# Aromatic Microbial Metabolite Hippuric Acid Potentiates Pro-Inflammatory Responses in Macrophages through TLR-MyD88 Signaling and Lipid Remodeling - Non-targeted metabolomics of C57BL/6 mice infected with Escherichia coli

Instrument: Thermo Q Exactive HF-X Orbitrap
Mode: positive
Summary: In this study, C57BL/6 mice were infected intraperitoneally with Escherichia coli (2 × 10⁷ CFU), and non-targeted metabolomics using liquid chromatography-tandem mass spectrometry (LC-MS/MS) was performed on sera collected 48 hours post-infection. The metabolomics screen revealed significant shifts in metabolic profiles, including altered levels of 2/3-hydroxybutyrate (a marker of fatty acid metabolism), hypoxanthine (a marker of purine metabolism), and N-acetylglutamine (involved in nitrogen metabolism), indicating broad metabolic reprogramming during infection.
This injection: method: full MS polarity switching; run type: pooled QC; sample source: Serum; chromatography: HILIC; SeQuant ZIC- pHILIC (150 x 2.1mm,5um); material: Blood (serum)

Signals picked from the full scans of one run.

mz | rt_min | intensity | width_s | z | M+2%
103.087 | 7.82 | 3.4e5 | 24 | - | -
212.114 | 7.82 | 3.0e5 | 17 | - | -
161.097 | 7.82 | 2.9e5 | 12 | - | -
205.098 | 7.83 | 6.3e6 | 4 | - | -
202.181 | 7.83 | 5.8e6 | 4 | - | -
132.102 | 7.83 | 5.3e6 | 4 | - | -
61.040 | 7.83 | 4.7e6 | 19 | - | -
188.071 | 7.83 | 4.4e6 | 4 | - | -
195.123 | 7.83 | 4.2e6 | 18 | - | -
70.065 | 7.83 | 3.6e6 | 4 | - | -
150.059 | 7.83 | 3.2e6 | 6 | - | -
72.081 | 7.83 | 3.2e6 | 6 | - | -
119.090 | 7.83 | 3.0e6 | 7 | - | -
114.067 | 7.83 | 2.4e6 | 6 | - | -
194.118 | 7.83 | 2.4e6 | 63 | - | -
166.087 | 7.83 | 1.6e6 | 7 | - | -
90.092 | 7.83 | 1.5e6 | 20 | - | -
276.196 | 7.83 | 1.3e6 | 24 | - | -
168.069 | 7.83 | 8.6e5 | 4 | - | -
419.316 | 7.83 | 8.4e5 | 54 | - | -
222.113 | 7.83 | 8.4e5 | 6 | - | -
86.097 | 7.83 | 8.3e5 | 6 | - | -
115.087 | 7.83 | 6.2e5 | 15 | - | -
338.342 | 7.83 | 5.8e5 | 12 | - | -
102.067 | 7.83 | 4.4e5 | 9 | - | -
107.049 | 7.83 | 4.2e5 | 10 | - | -
125.108 | 7.83 | 3.0e5 | 21 | - | -
53.023 | 7.85 | 2.2e6 | 126 | - | -
204.064 | 7.85 | 1.7e6 | 8 | - | -
101.060 | 7.85 | 7.8e5 | 14 | - | -
137.060 | 7.85 | 7.4e5 | 10 | - | -
109.065 | 7.85 | 5.5e5 | 10 | - | -
300.202 | 7.85 | 4.1e5 | 10 | - | -
373.183 | 7.85 | 3.9e5 | 10 | - | -
103.055 | 7.85 | 3.4e5 | 12 | - | -
129.066 | 7.85 | 2.6e5 | 7 | - | -
91.055 | 7.87 | 6.1e6 | 14 | 1 | -
174.085 | 7.87 | 4.3e6 | 11 | - | -
276.145 | 7.87 | 2.9e6 | 9 | 1 | -
95.049 | 7.87 | 2.8e6 | 11 | - | -
191.106 | 7.87 | 2.4e6 | 10 | - | -
130.068 | 7.87 | 1.9e6 | 9 | - | -
363.156 | 7.87 | 1.8e6 | 7 | 1 | -
144.066 | 7.87 | 1.5e6 | 16 | - | -
121.065 | 7.87 | 1.4e6 | 10 | - | -
118.065 | 7.87 | 1.3e6 | 14 | - | -
393.170 | 7.87 | 1.1e6 | 14 | - | -
156.075 | 7.87 | 1.0e6 | 6 | - | -
127.076 | 7.87 | 8.5e5 | 12 | - | -
215.095 | 7.87 | 7.4e5 | 21 | - | -
98.078 | 7.87 | 5.8e5 | 11 | - | -
87.044 | 7.87 | 4.9e5 | 10 | - | -
101.070 | 7.87 | 3.9e5 | 12 | - | -
147.081 | 7.87 | 3.0e5 | 7 | - | -
148.097 | 7.89 | 2.2e6 | 14 | - | -
212.100 | 7.89 | 1.7e6 | 38 | - | -
260.059 | 7.89 | 5.3e5 | 10 | - | -
191.111 | 7.89 | 4.8e5 | 20 | - | -
403.197 | 7.89 | 2.8e5 | 9 | - | -
153.159 | 7.91 | 5.6e6 | 6 | - | -
88.076 | 7.91 | 4.4e6 | 29 | 1 | -
134.082 | 7.91 | 1.3e6 | 11 | - | -
220.082 | 7.91 | 4.4e5 | 15 | - | -
167.107 | 7.91 | 2.8e5 | 28 | - | -
340.126 | 7.91 | 2.6e5 | 9 | - | -
188.036 | 7.93 | 5.7e5 | 9 | - | -
274.111 | 7.93 | 4.9e5 | 7 | - | -
212.105 | 7.93 | 3.7e5 | 5 | - | -
150.076 | 7.93 | 2.9e5 | 7 | - | -
203.016 | 7.93 | 2.8e5 | 16 | - | -
420.320 | 7.93 | 2.6e5 | 28 | - | -
144.102 | 7.95 | 4.4e6 | 10 | 1 | -
256.082 | 7.95 | 1.8e6 | 9 | 1 | -
149.027 | 7.95 | 1.4e6 | 9 | - | -
124.040 | 7.95 | 1.2e6 | 9 | - | -
255.134 | 7.95 | 7.7e5 | 9 | - | -
172.067 | 7.95 | 7.6e5 | 9 | - | -
156.076 | 7.95 | 4.8e5 | 7 | - | -
133.086 | 7.95 | 4.0e5 | 51 | - | -
218.111 | 7.95 | 3.4e5 | 53 | - | -
111.067 | 7.95 | 2.9e5 | 23 | - | -
260.075 | 7.95 | 2.9e5 | 14 | - | -
154.162 | 7.97 | 4.7e5 | 9 | - | -
213.101 | 7.97 | 4.0e5 | 12 | - | -
357.214 | 7.97 | 3.2e5 | 15 | - | -
323.022 | 7.97 | 2.7e5 | 8 | - | -
262.129 | 7.98 | 6.0e6 | 10 | 1 | -
181.034 | 7.98 | 3.8e6 | 11 | - | -
198.954 | 7.98 | 3.4e5 | 12 | - | -
114.092 | 8.00 | 4.4e6 | 49 | - | -
59.061 | 8.00 | 3.3e6 | 41 | - | -
172.173 | 8.00 | 3.2e6 | 9 | - | -
86.060 | 8.00 | 2.0e6 | 45 | - | -
159.052 | 8.00 | 1.7e6 | 9 | - | -
100.076 | 8.00 | 1.1e6 | 15 | - | -
219.048 | 8.00 | 6.4e5 | 14 | - | -
339.078 | 8.00 | 4.9e5 | 9 | - | -
400.999 | 8.00 | 3.3e5 | 9 | - | -
387.020 | 8.00 | 2.8e5 | 12 | - | -
160.097 | 8.00 | 2.7e5 | 19 | - | -
282.120 | 8.02 | 2.4e6 | 14 | 1 | -
276.120 | 8.02 | 4.3e5 | 9 | - | -
111.056 | 8.02 | 4.0e5 | 53 | - | -
106.075 | 8.02 | 3.4e5 | 18 | - | -
107.071 | 8.02 | 2.9e5 | 16 | - | -
129.066 | 8.04 | 2.6e6 | 10 | - | -
127.051 | 8.04 | 1.5e6 | 9 | - | -
200.113 | 8.04 | 3.2e5 | 12 | - | -
361.172 | 8.04 | 3.0e5 | 9 | - | -
309.042 | 8.04 | 2.9e5 | 12 | - | -
205.069 | 8.06 | 4.4e6 | 11 | 1 | -
165.055 | 8.06 | 3.3e6 | 7 | - | -
58.065 | 8.06 | 2.9e6 | 11 | - | -
334.140 | 8.06 | 2.1e6 | 10 | 1 | -
212.090 | 8.06 | 1.2e6 | 15 | - | -
146.981 | 8.06 | 6.2e5 | 44 | - | -
81.045 | 8.06 | 5.2e5 | 8 | - | -
229.119 | 8.08 | 5.5e6 | 29 | 1 | -
198.098 | 8.08 | 4.0e6 | 5 | - | -
195.123 | 8.08 | 2.5e6 | 5 | - | -
144.983 | 8.08 | 1.3e6 | 45 | - | -
190.119 | 8.08 | 6.4e5 | 9 | - | -
158.082 | 8.08 | 4.2e5 | 14 | - | -
252.108 | 8.08 | 3.9e5 | 9 | - | -
105.068 | 8.08 | 3.2e5 | 16 | - | -
212.108 | 8.08 | 2.9e5 | 7 | - | -
176.112 | 8.10 | 4.8e6 | 7 | 1 | -
248.113 | 8.10 | 1.8e6 | 10 | 1 | -
70.065 | 8.10 | 5.7e5 | 10 | - | -
156.102 | 8.10 | 2.6e5 | 12 | - | -
286.140 | 8.12 | 1.8e6 | 11 | 1 | -
175.105 | 8.12 | 1.2e6 | 6 | - | -
112.076 | 8.12 | 8.3e5 | 15 | - | -
197.090 | 8.12 | 7.8e5 | 9 | - | -
365.175 | 8.12 | 7.5e5 | 10 | 1 | -
419.161 | 8.12 | 5.5e5 | 12 | - | -
175.104 | 8.12 | 4.6e5 | 11 | - | -
333.169 | 8.12 | 4.4e5 | 12 | - | -
212.121 | 8.12 | 3.9e5 | 14 | - | -
423.183 | 8.12 | 3.0e5 | 38 | - | -
111.044 | 8.12 | 2.8e5 | 24 | - | -
284.134 | 8.14 | 8.0e5 | 10 | 1 | -
118.123 | 8.14 | 4.9e5 | 16 | - | -
195.123 | 8.15 | 2.9e6 | 10 | - | -
212.091 | 8.15 | 1.8e6 | 9 | - | -
292.103 | 8.15 | 5.8e5 | 10 | - | -
202.069 | 8.15 | 5.5e5 | 20 | - | -
310.114 | 8.17 | 1.5e6 | 10 | 1 | -
135.102 | 8.19 | 4.5e6 | 70 | - | -
132.066 | 8.19 | 1.4e6 | 12 | - | -
274.093 | 8.19 | 1.1e6 | 10 | 1 | -
332.096 | 8.19 | 8.3e5 | 11 | - | -
322.107 | 8.19 | 8.1e5 | 9 | - | -
208.064 | 8.19 | 5.0e5 | 11 | - | -
212.071 | 8.19 | 3.9e5 | 34 | - | -
84.081 | 8.19 | 3.2e5 | 12 | - | -
414.141 | 8.19 | 3.2e5 | 15 | - | -
85.029 | 8.21 | 1.6e6 | 10 | - | -
163.061 | 8.21 | 7.0e5 | 14 | - | -
156.991 | 8.23 | 5.9e5 | 26 | - | -
233.064 | 8.23 | 5.5e5 | 14 | - | -
135.102 | 8.25 | 4.6e6 | 16 | - | -
176.129 | 8.25 | 1.1e6 | 11 | - | -
299.136 | 8.27 | 4.3e5 | 10 | - | -
282.100 | 8.29 | 4.5e5 | 27 | - | -
195.123 | 8.31 | 2.8e6 | 119 | - | -
59.061 | 8.31 | 2.4e6 | 5 | - | -
176.092 | 8.31 | 9.9e5 | 12 | - | -
250.052 | 8.31 | 8.7e5 | 42 | - | -
212.090 | 8.33 | 1.4e6 | 26 | - | -
385.004 | 8.33 | 5.8e5 | 9 | - | -
212.107 | 8.33 | 3.9e5 | 9 | - | -
174.113 | 8.33 | 2.7e5 | 41 | - | -
149.024 | 8.34 | 6.1e6 | 8 | - | -
120.066 | 8.34 | 5.3e6 | 3 | - | -
90.055 | 8.34 | 4.8e6 | 10 | 1 | -
134.082 | 8.34 | 3.7e6 | 5 | - | -
306.155 | 8.34 | 3.1e6 | 9 | 1 | -
385.130 | 8.34 | 6.9e5 | 9 | - | -
261.122 | 8.34 | 3.2e5 | 18 | - | -
229.119 | 8.36 | 4.9e6 | 15 | - | -
281.031 | 8.36 | 8.5e5 | 11 | - | -
64.016 | 8.36 | 6.3e5 | 18 | - | -
505.226 | 8.36 | 6.3e5 | 9 | 1 | -
166.087 | 8.36 | 6.3e5 | 23 | - | -
380.049 | 8.36 | 4.8e5 | 10 | - | -
212.078 | 8.36 | 2.7e5 | 11 | - | -
398.060 | 8.36 | 2.7e5 | 11 | - | -
239.107 | 8.36 | 2.7e5 | 20 | - | -
227.103 | 8.36 | 2.6e5 | 12 | - | -
302.072 | 8.38 | 6.1e6 | 10 | 1 | 3
383.117 | 8.38 | 4.2e6 | 10 | 1 | -
88.076 | 8.38 | 3.2e6 | 8 | - | -
307.027 | 8.38 | 3.0e6 | 10 | - | -
219.027 | 8.38 | 1.7e6 | 15 | 1 | 9
212.090 | 8.38 | 1.4e6 | 29 | - | -
301.075 | 8.38 | 1.4e6 | 11 | - | -
418.194 | 8.38 | 1.3e6 | 9 | 1 | -
74.060 | 8.38 | 9.8e5 | 3 | - | -
306.030 | 8.38 | 6.1e5 | 11 | - | -
350.182 | 8.38 | 5.6e5 | 10 | 1 | -
215.103 | 8.38 | 2.6e5 | 27 | - | -
244.080 | 8.40 | 3.7e6 | 12 | - | -
176.972 | 8.40 | 1.0e6 | 31 | - | -
276.075 | 8.40 | 7.8e5 | 10 | - | -
233.114 | 8.40 | 7.4e5 | 9 | - | -
263.074 | 8.40 | 6.2e5 | 11 | - | -
109.029 | 8.40 | 6.0e5 | 15 | - | -
104.069 | 8.40 | 4.0e5 | 19 | - | -
50.763 | 8.40 | 3.7e5 | 15 | - | -
50.763 | 8.40 | 3.0e5 | 15 | - | -
185.590 | 8.40 | 2.9e5 | 11 | - | -
495.077 | 8.40 | 2.6e5 | 9 | - | -
386.147 | 8.42 | 5.5e6 | 26 | 1 | 2
134.082 | 8.42 | 5.2e6 | 7 | 1 | -
391.103 | 8.42 | 4.7e6 | 11 | 1 | -
85.029 | 8.42 | 3.4e6 | 8 | 1 | -
53.023 | 8.42 | 1.7e6 | 29 | - | -
385.151 | 8.42 | 1.4e6 | 11 | 1 | 54
215.095 | 8.42 | 5.4e5 | 32 | - | -
193.998 | 8.42 | 5.3e5 | 23 | - | -
200.102 | 8.42 | 4.5e5 | 24 | - | -
282.088 | 8.42 | 4.4e5 | 6 | - | -
265.086 | 8.42 | 2.8e5 | 11 | - | -
299.063 | 8.42 | 2.7e5 | 6 | - | -
148.097 | 8.44 | 2.8e6 | 10 | 1 | -
168.077 | 8.44 | 2.3e6 | 9 | - | -
53.024 | 8.44 | 1.3e6 | 29 | - | -
390.106 | 8.44 | 1.2e6 | 11 | - | -
449.108 | 8.44 | 5.9e5 | 11 | - | -
407.077 | 8.44 | 5.4e5 | 11 | - | -
252.145 | 8.44 | 3.2e5 | 10 | - | -
410.060 | 8.44 | 3.1e5 | 6 | - | -
304.151 | 8.46 | 1.2e6 | 9 | - | -
597.786 | 8.46 | 1.1e6 | 9 | 2 | -
314.072 | 8.46 | 5.8e5 | 8 | - | -
283.042 | 8.46 | 5.1e5 | 9 | - | -
203.140 | 8.48 | 3.4e6 | 10 | 1 | -
198.124 | 8.48 | 2.2e6 | 9 | 1 | -
56.050 | 8.48 | 1.1e6 | 6 | - | -
146.082 | 8.48 | 6.0e5 | 18 | - | -
494.135 | 8.48 | 3.7e5 | 8 | - | -
162.113 | 8.49 | 3.3e6 | 6 | - | -
120.068 | 8.49 | 2.3e6 | 11 | - | -
616.178 | 8.49 | 2.1e6 | 57 | 1 | -
171.169 | 8.49 | 2.1e6 | 4 | - | -
276.192 | 8.49 | 1.6e6 | 10 | 1 | -
351.159 | 8.49 | 1.3e6 | 10 | - | -
398.034 | 8.49 | 6.6e5 | 18 | - | -
120.058 | 8.49 | 5.7e5 | 9 | - | -
161.093 | 8.49 | 5.4e5 | 21 | - | -
160.134 | 8.49 | 5.0e5 | 12 | - | -
308.115 | 8.49 | 4.4e5 | 12 | - | -
331.154 | 8.49 | 3.7e5 | 10 | - | -
154.134 | 8.49 | 3.3e5 | 12 | - | -
120.078 | 8.49 | 3.2e5 | 3 | - | -
149.129 | 8.49 | 2.9e5 | 7 | - | -
488.179 | 8.51 | 1.3e6 | 11 | 1 | -
383.204 | 8.51 | 1.2e6 | 9 | - | -
523.049 | 8.51 | 6.6e5 | 7 | - | -
121.570 | 8.51 | 5.3e5 | 9 | - | -
487.183 | 8.51 | 4.9e5 | 9 | - | -
620.125 | 8.51 | 4.5e5 | 7 | - | -
214.119 | 8.51 | 3.4e5 | 9 | - | -
404.103 | 8.51 | 3.0e5 | 10 | - | -
198.092 | 8.51 | 2.8e5 | 13 | - | -
300.129 | 8.53 | 4.1e6 | 12 | 1 | -
107.066 | 8.53 | 3.2e6 | 11 | - | -
205.119 | 8.53 | 1.3e6 | 12 | - | -
495.110 | 8.53 | 6.5e5 | 8 | - | -
212.071 | 8.53 | 3.7e5 | 17 | - | -
126.019 | 8.55 | 2.3e6 | 8 | - | -
84.045 | 8.55 | 1.2e6 | 11 | - | -
199.201 | 8.55 | 1.0e6 | 19 | - | -
387.037 | 8.55 | 6.5e5 | 17 | - | -
138.600 | 8.55 | 4.7e5 | 11 | - | -
242.127 | 8.55 | 3.0e5 | 7 | - | -
249.185 | 8.55 | 2.6e5 | 46 | - | -
120.067 | 8.57 | 4.8e6 | 4 | - | -
120.064 | 8.57 | 2.0e6 | 7 | - | -
245.081 | 8.57 | 2.0e6 | 11 | - | -
78.067 | 8.57 | 1.1e6 | 12 | - | -
124.073 | 8.57 | 1.1e6 | 12 | - | -
121.063 | 8.57 | 9.7e5 | 12 | - | -
120.069 | 8.57 | 9.0e5 | 8 | - | -
247.129 | 8.57 | 7.8e5 | 9 | - | -
120.055 | 8.57 | 6.2e5 | 9 | - | -
305.140 | 8.57 | 5.8e5 | 9 | - | -
75.064 | 8.57 | 3.4e5 | 11 | - | -
213.101 | 8.57 | 2.8e5 | 8 | - | -
63.091 | 8.59 | 5.3e6 | 16 | - | -
120.069 | 8.59 | 2.0e6 | 8 | - | -
97.029 | 8.59 | 1.3e6 | 27 | - | -
125.000 | 8.59 | 1.2e6 | 4 | - | -
248.096 | 8.59 | 9.4e5 | 9 | - | -
206.103 | 8.59 | 7.2e5 | 11 | - | -
174.077 | 8.59 | 4.1e5 | 11 | - | -
98.060 | 8.59 | 3.8e5 | 19 | - | -
191.103 | 8.61 | 5.8e6 | 8 | 1 | -
167.049 | 8.61 | 5.4e6 | 10 | 1 | -
376.052 | 8.61 | 1.9e6 | 13 | - | -
108.012 | 8.61 | 1.8e6 | 12 | - | -
109.029 | 8.61 | 9.8e5 | 10 | - | -
60.081 | 8.61 | 6.8e5 | 19 | - | -
98.984 | 8.61 | 6.7e5 | 7 | - | -
187.108 | 8.61 | 5.5e5 | 9 | - | -
252.037 | 8.61 | 4.5e5 | 10 | - | -
250.091 | 8.61 | 3.6e5 | 8 | - | -
258.104 | 8.62 | 5.8e6 | 10 | - | -
162.113 | 8.62 | 4.5e6 | 6 | - | -
127.022 | 8.62 | 2.9e6 | 11 | - | -
171.169 | 8.62 | 2.0e6 | 8 | - | -
182.082 | 8.62 | 1.5e6 | 4 | - | -
258.098 | 8.62 | 1.5e6 | 9 | - | -
127.019 | 8.62 | 1.2e6 | 11 | - | -
126.034 | 8.62 | 9.2e5 | 11 | - | -
258.089 | 8.62 | 8.2e5 | 7 | - | -
126.016 | 8.62 | 5.6e5 | 10 | - | -
404.012 | 8.62 | 5.2e5 | 12 | - | -
122.085 | 8.62 | 4.3e5 | 6 | - | -
126.435 | 8.62 | 3.2e5 | 9 | - | -
333.099 | 8.62 | 3.2e5 | 11 | - | -
283.176 | 8.62 | 3.1e5 | 37 | - | -
446.160 | 8.64 | 5.2e6 | 10 | 1 | -
184.074 | 8.64 | 4.9e6 | 9 | - | -
362.084 | 8.64 | 2.5e6 | 9 | - | -
126.025 | 8.64 | 2.4e6 | 8 | - | -
128.026 | 8.64 | 1.8e6 | 11 | - | -
445.164 | 8.64 | 1.5e6 | 11 | - | -
336.088 | 8.64 | 9.4e5 | 13 | - | -
688.589 | 8.64 | 8.9e5 | 7 | 1 | -
259.321 | 8.64 | 7.9e5 | 9 | - | -
86.097 | 8.64 | 7.3e5 | 7 | - | -
126.010 | 8.64 | 7.0e5 | 12 | - | -
58.065 | 8.64 | 5.6e5 | 6 | - | -
64.778 | 8.64 | 5.5e5 | 10 | - | -
643.108 | 8.64 | 5.1e5 | 8 | - | -
518.093 | 8.64 | 4.9e5 | 10 | - | -
58.065 | 8.64 | 4.7e5 | 9 | - | -
292.157 | 8.64 | 3.2e5 | 7 | - | -
125.612 | 8.64 | 3.1e5 | 9 | - | -
62.759 | 8.64 | 3.1e5 | 7 | - | -
62.758 | 8.64 | 2.9e5 | 9 | - | -
64.527 | 8.66 | 6.4e6 | 10 | - | -
126.025 | 8.66 | 2.6e6 | 11 | - | -
174.088 | 8.66 | 2.4e6 | 12 | - | -
626.082 | 8.66 | 2.1e6 | 12 | 1 | 26
125.000 | 8.66 | 1.9e6 | 7 | - | -
280.093 | 8.66 | 1.3e6 | 10 | - | -
126.026 | 8.66 | 1.1e6 | 11 | - | -
393.078 | 8.66 | 9.3e5 | 8 | - | -
256.909 | 8.66 | 8.3e5 | 7 | - | -
64.777 | 8.66 | 6.3e5 | 10 | - | -
444.153 | 8.66 | 6.0e5 | 24 | - | -
126.027 | 8.66 | 5.3e5 | 10 | - | -
124.087 | 8.66 | 2.8e5 | 18 | - | -
626.583 | 8.66 | 2.7e5 | 9 | - | -
259.108 | 8.68 | 2.3e6 | 10 | - | -
501.067 | 8.68 | 2.2e6 | 16 | - | -
98.984 | 8.68 | 1.1e6 | 4 | - | -
233.114 | 8.68 | 1.1e6 | 9 | - | -
284.107 | 8.68 | 7.7e5 | 10 | - | -
247.141 | 8.68 | 7.0e5 | 8 | - | -
361.088 | 8.68 | 6.0e5 | 9 | - | -
102.128 | 8.68 | 5.5e5 | 59 | - | -
87.044 | 8.68 | 3.3e5 | 12 | - | -
240.100 | 8.68 | 3.2e5 | 7 | - | -
85.029 | 8.70 | 4.3e6 | 20 | - | -
145.050 | 8.70 | 2.0e6 | 29 | - | -
127.039 | 8.70 | 1.7e6 | 26 | - | -
219.135 | 8.70 | 1.3e6 | 9 | - | -
99.044 | 8.70 | 3.7e5 | 25 | - | -
378.048 | 8.70 | 3.2e5 | 12 | - | -
309.130 | 8.72 | 5.4e6 | 8 | 1 | -
114.055 | 8.72 | 1.3e6 | 9 | - | -
258.085 | 8.72 | 7.6e5 | 10 | - | -
158.118 | 8.74 | 3.7e5 | 6 | - | -
127.033 | 8.75 | 2.0e6 | 11 | - | -
57.523 | 8.75 | 8.3e5 | 11 | - | -
57.524 | 8.75 | 7.0e5 | 11 | - | -
116.071 | 8.77 | 3.8e6 | 6 | - | -
148.004 | 8.77 | 2.0e6 | 28 | - | -
131.636 | 8.77 | 1.7e6 | 8 | - | -
206.049 | 8.77 | 9.5e5 | 13 | - | -
231.093 | 8.77 | 7.2e5 | 11 | - | -
193.998 | 8.77 | 6.4e5 | 7 | - | -
391.285 | 8.77 | 4.6e5 | 12 | - | -
215.070 | 8.79 | 4.5e6 | 8 | - | -
204.087 | 8.79 | 1.4e6 | 11 | - | -
280.163 | 8.79 | 5.2e5 | 21 | - | -
132.087 | 8.81 | 6.4e6 | 10 | - | -
343.165 | 8.81 | 2.0e6 | 13 | - | -
361.166 | 8.81 | 9.6e5 | 6 | - | -
57.045 | 8.81 | 7.5e5 | 9 | - | -
188.102 | 8.81 | 6.6e5 | 8 | - | -
94.062 | 8.83 | 6.1e6 | 13 | - | -
457.172 | 8.83 | 1.2e6 | 9 | - | -
132.519 | 8.85 | 3.7e6 | 9 | - | -
131.637 | 8.85 | 3.6e6 | 7 | - | -
72.056 | 8.85 | 1.7e6 | 8 | - | -
